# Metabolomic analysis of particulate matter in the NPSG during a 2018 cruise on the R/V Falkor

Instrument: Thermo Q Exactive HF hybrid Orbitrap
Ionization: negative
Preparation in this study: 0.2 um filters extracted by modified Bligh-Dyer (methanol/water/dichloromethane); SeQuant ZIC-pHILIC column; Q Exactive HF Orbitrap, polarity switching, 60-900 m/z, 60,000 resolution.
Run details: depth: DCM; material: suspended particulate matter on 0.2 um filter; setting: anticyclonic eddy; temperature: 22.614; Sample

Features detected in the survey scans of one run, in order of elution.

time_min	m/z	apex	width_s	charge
16.82	226.054	9.2e4	11	-
16.85	118.040	4.7e5	12	-
16.85	84.989	1.6e5	58	-
16.85	60.979	1.3e5	6	-
16.85	100.039	1.3e5	16	-
16.85	146.054	1.0e5	7	-
16.87	131.035	5.8e5	11	-
16.87	121.051	5.3e5	26	-
16.87	157.051	4.8e5	10	-
16.87	90.009	3.7e5	5	-
16.87	93.008	2.7e5	6	-
16.87	133.040	2.1e5	8	-
16.87	192.972	1.8e5	12	-
16.87	179.057	8.6e4	7	-
16.88	289.130	1.3e5	4	-
16.90	227.330	1.9e5	27	-
16.90	94.992	1.0e5	8	-
16.93	119.024	2.0e5	32	-
16.93	108.039	1.5e5	30	-
16.93	89.013	1.3e5	16	-
16.93	110.024	1.0e5	6	-
16.96	61.002	5.7e5	4	-
16.97	60.967	4.6e5	22	-
16.97	134.071	1.2e5	14	-
16.97	120.019	1.1e5	18	-
16.97	174.078	8.8e4	13	-
16.99	219.088	8.8e4	14	-
17.00	147.029	1.1e5	47	-
17.02	66.009	6.7e5	12	-
17.02	107.024	5.1e5	13	-
17.02	137.035	2.6e5	17	-
17.02	69.008	2.3e5	9	-
17.02	96.056	1.8e5	26	-
17.02	110.043	1.6e5	24	-
17.02	184.062	1.3e5	34	-
17.02	164.082	1.3e5	7	-
17.02	108.056	1.3e5	6	-
17.02	135.055	1.3e5	13	-
17.02	185.154	1.0e5	7	-
17.02	138.019	8.3e4	5	-
17.03	139.050	1.3e5	11	-
17.03	150.959	1.2e5	13	-
17.03	243.124	1.1e5	18	-
17.03	210.078	1.0e5	5	-
17.05	190.073	1.9e5	25	-
17.05	164.046	1.8e5	38	-
17.05	344.979	9.1e4	7	-
17.05	113.060	8.9e4	16	-
17.06	60.957	2.3e5	20	-
17.06	152.046	1.8e5	35	-
17.08	60.869	4.9e5	13	-
17.08	61.027	2.7e5	49	-
17.08	60.974	1.5e5	5	-
17.08	67.029	1.5e5	22	-
17.08	165.077	1.3e5	13	-
17.09	115.075	3.9e5	103	-
17.09	102.988	3.4e5	193	-
17.09	133.059	1.9e5	9	-
17.09	123.019	1.5e5	30	-
17.09	140.046	1.3e5	20	-
17.11	203.093	1.5e5	58	-
17.12	61.001	4.5e5	11	-
17.12	72.008	1.4e5	26	-
17.12	272.924	1.3e5	9	-
17.14	60.980	1.4e5	16	-
17.14	97.065	1.3e5	5	-
17.14	158.046	1.3e5	9	-
17.14	203.057	9.8e4	10	-
17.16	213.149	1.4e5	74	-
17.16	155.070	8.6e4	10	-
17.17	63.999	1.5e5	6	-
17.19	107.043	4.1e5	23	-
17.19	123.055	4.0e5	36	-
17.19	82.040	3.8e5	12	-
17.19	175.062	3.8e5	24	-
17.19	61.010	2.0e5	11	-
17.19	146.035	1.9e5	24	-
17.19	150.030	1.6e5	22	-
17.19	128.034	9.1e4	10	-
17.20	61.004	2.6e5	12	-
17.20	108.055	9.9e4	4	-
17.22	60.974	1.6e5	28	-
17.22	83.049	9.8e4	5	-
17.22	117.003	9.2e4	6	-
17.22	160.062	8.6e4	6	-
17.23	69.008	1.8e5	13	-
17.23	227.327	1.8e5	11	-
17.23	166.061	1.7e5	24	-
17.23	61.010	1.4e5	5	-
17.23	60.016	1.3e5	20	-
17.25	201.113	1.0e5	7	-
17.26	289.130	1.4e5	27	-
17.26	115.003	1.1e5	22	-
17.26	185.154	8.4e4	5	-
17.28	227.330	2.0e5	24	-
17.28	94.992	9.8e4	5	-
17.29	133.984	4.2e5	219	-
17.29	118.941	1.3e5	14	-
17.29	134.071	1.3e5	10	-
17.29	108.936	8.8e4	15	-
